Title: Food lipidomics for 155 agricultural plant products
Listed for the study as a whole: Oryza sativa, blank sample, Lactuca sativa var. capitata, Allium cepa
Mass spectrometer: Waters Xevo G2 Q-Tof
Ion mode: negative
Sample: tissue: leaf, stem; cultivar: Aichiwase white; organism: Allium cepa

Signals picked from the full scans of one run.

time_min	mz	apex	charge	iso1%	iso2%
11.33	134.037	2.2e2	-	-	-
11.33	951.531	2.1e2	-	-	-
11.33	148.050	2.1e2	-	-	-
11.34	697.476	4.4e2	-	-	-
11.34	870.628	2.3e2	-	-	-
11.36	146.885	7.0e2	-	-	-
11.36	939.547	4.0e2	-	-	-
11.36	199.806	2.7e2	-	-	-
11.37	320.718	4.0e2	-	-	-
11.37	142.878	3.8e2	-	-	-
11.37	197.804	3.8e2	-	-	-
11.37	320.712	3.3e2	-	-	-
11.37	734.442	4.2e2	-	-	-
11.38	197.808	5.7e2	-	-	-
11.38	938.529	3.1e2	-	-	-
11.38	670.455	2.9e2	-	-	-
11.38	124.049	2.3e2	-	-	-
11.38	322.710	3.5e2	-	-	-
11.38	107.021	2.9e2	-	-	-
11.39	672.472	4.4e2	-	-	-
11.39	187.940	3.1e2	-	-	-
11.40	219.841	4.6e2	-	-	-
11.40	669.448	5.9e2	-	-	-
11.40	322.716	4.6e2	-	-	-
11.41	123.058	2.2e2	-	-	-
11.41	134.894	2.1e2	-	-	-
11.41	142.884	3.2e2	-	-	-
11.42	697.472	4.6e2	-	-	-
11.42	123.055	3.4e2	-	-	-
11.43	146.965	2.5e2	-	-	-
11.44	127.049	7.3e2	-	-	-
11.44	693.456	5.6e2	-	-	-
11.44	150.067	2.6e2	-	-	-
11.45	134.036	2.3e2	-	-	-
11.45	219.840	3.2e2	-	-	-
11.45	754.443	2.2e2	-	-	-
11.46	159.975	2.6e2	-	-	-
11.46	756.431	2.2e2	-	-	-
11.47	696.476	5.3e2	-	-	-
11.47	144.880	4.2e2	-	-	-
11.47	199.805	2.8e2	-	-	-
11.47	182.836	2.4e2	-	-	-
11.47	142.881	3.2e2	-	-	-
11.47	938.539	2.4e2	1	77	-
11.47	162.890	2.0e2	-	-	-
11.48	123.054	3.8e2	-	-	-
11.48	282.917	3.0e2	-	-	-
11.48	669.444	6.2e2	-	-	-
11.49	696.463	2.9e2	-	-	-
11.49	195.813	6.6e2	-	-	-
11.49	137.038	2.3e2	-	-	-
11.50	124.051	3.6e2	-	-	-
11.50	937.540	3.4e2	-	-	-
11.50	219.848	2.9e2	-	-	-
11.50	870.625	2.9e2	-	-	-
11.50	951.507	4.1e2	-	-	-
11.50	146.962	2.2e2	-	-	-
11.51	113.000	3.1e2	-	-	-
11.52	320.713	4.7e2	-	-	-
11.52	187.937	2.8e2	-	-	-
11.52	142.878	3.7e2	-	-	-
11.52	670.452	2.8e2	-	-	-
11.53	696.472	3.2e2	-	-	-
11.53	146.965	3.0e2	-	-	-
11.53	694.457	2.6e2	-	-	-
11.54	134.035	2.2e2	-	-	-
11.54	937.528	4.8e2	-	-	-
11.54	261.889	3.7e2	-	-	-
11.54	195.810	3.1e2	-	-	-
11.54	485.289	2.4e2	-	-	-
11.54	318.722	2.3e2	-	-	-
11.54	159.892	2.1e2	-	-	-
11.55	697.490	3.7e2	-	-	-
11.55	322.714	4.7e2	-	-	-
11.55	197.805	4.4e2	-	-	-
11.55	257.822	2.3e2	-	-	-
11.55	148.049	2.1e2	-	-	-
11.55	669.457	5.2e2	-	-	-
11.55	101.933	2.4e2	-	-	-
11.56	144.880	7.1e2	-	-	-
11.56	324.716	3.0e2	-	-	-
11.56	199.808	3.0e2	-	-	-
11.56	691.420	2.2e2	-	-	-
11.56	127.049	3.3e2	-	-	-
11.57	197.810	3.4e2	-	-	-
11.57	673.463	2.6e2	-	-	-
11.57	219.844	5.1e2	-	-	-
11.57	937.531	2.6e2	-	-	-
11.57	231.931	2.3e2	-	-	-
11.58	137.028	2.8e2	-	-	-
11.59	696.469	4.5e2	-	-	-
11.59	428.626	2.4e2	-	-	-
11.60	257.815	2.3e2	-	-	-
11.60	142.882	4.4e2	-	-	-
11.60	106.041	2.5e2	-	-	-
11.60	937.518	2.5e2	-	-	-
11.61	134.035	2.7e2	-	-	-
11.62	123.060	2.3e2	-	-	-
11.62	669.447	7.7e2	-	-	-
11.62	219.845	3.6e2	-	-	-
11.63	485.283	3.8e2	-	-	-
11.63	670.453	2.8e2	-	-	-
11.63	195.802	2.1e2	-	-	-
11.64	693.448	4.8e2	-	-	-
11.64	159.974	3.0e2	-	-	-
11.65	123.056	3.3e2	-	-	-
11.65	219.842	8.2e2	-	-	-
11.65	939.510	3.3e2	-	-	-
11.65	148.052	2.1e2	-	-	-
11.66	952.513	2.9e2	-	-	-
11.66	257.819	2.5e2	-	-	-
11.67	144.881	6.2e2	-	-	-
11.67	320.715	5.2e2	-	-	-
11.67	221.845	2.5e2	-	-	-
11.67	197.808	4.7e2	-	-	-
11.68	937.528	3.2e2	-	-	-
11.69	951.503	2.4e2	-	-	-
11.69	167.837	2.8e2	-	-	-
11.69	139.008	2.1e2	-	-	-
11.70	136.051	3.4e2	-	-	-
11.71	123.054	4.3e2	-	-	-
11.72	693.464	2.4e2	-	-	-
11.72	485.287	2.1e2	-	-	-
11.72	696.470	4.4e2	-	-	-
11.73	106.039	4.7e2	-	-	-
11.73	322.964	3.5e2	-	-	-
11.73	187.936	3.3e2	-	-	-
11.74	221.847	3.2e2	-	-	-
11.74	127.049	2.1e2	-	-	-
11.75	195.813	6.6e2	-	-	-
11.75	148.052	2.3e2	-	-	-
11.75	159.974	2.1e2	-	-	-
11.75	669.451	7.9e2	-	-	-
11.75	219.842	3.9e2	-	-	-
11.75	101.933	2.3e2	-	-	-
11.76	673.485	3.7e2	-	-	-
11.76	324.709	3.0e2	-	-	-
11.76	124.048	2.2e2	-	-	-
11.77	670.462	3.9e2	-	-	-
11.77	122.030	2.8e2	-	-	-
11.77	231.933	2.6e2	-	-	-
11.77	142.882	2.7e2	-	-	-
11.77	318.711	2.5e2	-	-	-
11.78	112.999	2.1e2	-	-	-
11.78	121.039	2.0e2	-	-	-
11.78	197.810	5.4e2	-	-	-
11.78	697.481	4.4e2	-	-	-
11.79	182.839	2.6e2	-	-	-
11.79	320.717	4.8e2	-	-	-
11.80	134.032	3.4e2	-	-	-
11.80	696.466	5.1e2	-	-	-
11.80	197.807	4.3e2	-	-	-
11.81	693.444	3.6e2	-	-	-
11.81	937.515	2.1e2	-	-	-
11.81	485.276	2.1e2	-	-	-
11.82	951.509	4.6e2	-	-	-
11.82	694.446	2.1e2	-	-	-
11.82	257.817	2.0e2	-	-	-
11.82	938.545	2.6e2	-	-	-
11.83	197.810	4.0e2	-	-	-
11.83	195.810	2.9e2	-	-	-
11.83	141.069	2.4e2	-	-	-
11.83	150.065	2.1e2	-	-	-
11.84	219.845	4.3e2	-	-	-
11.84	123.055	3.3e2	-	-	-
11.84	142.881	4.9e2	-	-	-
11.84	669.443	5.3e2	-	-	-
11.85	197.805	6.9e2	-	-	-
11.85	219.840	3.1e2	-	-	-
11.85	696.463	7.3e2	-	-	-
11.85	673.470	2.2e2	-	-	-
11.86	697.486	3.4e2	-	-	-
11.87	187.940	3.6e2	-	-	-
11.87	112.998	2.1e2	-	-	-
11.87	142.883	6.9e2	-	-	-
11.87	144.880	5.2e2	-	-	-
11.87	320.715	4.8e2	-	-	-
11.87	157.931	3.1e2	-	-	-
11.87	136.048	2.5e2	-	-	-
11.87	318.720	2.2e2	-	-	-
11.88	938.533	4.7e2	-	-	-
11.88	672.476	4.2e2	-	-	-
11.88	693.450	4.0e2	-	-	-
11.88	670.458	3.2e2	-	-	-
11.89	221.842	2.9e2	-	-	-
11.89	146.967	2.5e2	-	-	-
11.90	322.716	8.0e2	-	-	-
11.90	320.710	2.6e2	-	-	-
11.90	199.805	2.1e2	-	-	-
11.91	134.891	2.1e2	-	-	-
11.91	219.850	3.7e2	-	-	-
11.92	697.484	3.4e2	-	-	-
11.92	157.931	3.3e2	-	-	-
11.93	938.540	3.3e2	-	-	-
11.93	124.050	3.0e2	-	-	-
11.94	219.842	3.6e2	-	-	-
11.94	937.517	3.0e2	-	-	-
11.94	106.040	2.6e2	-	-	-
11.94	492.113	2.2e2	-	-	-
11.95	671.471	6.4e2	-	-	-
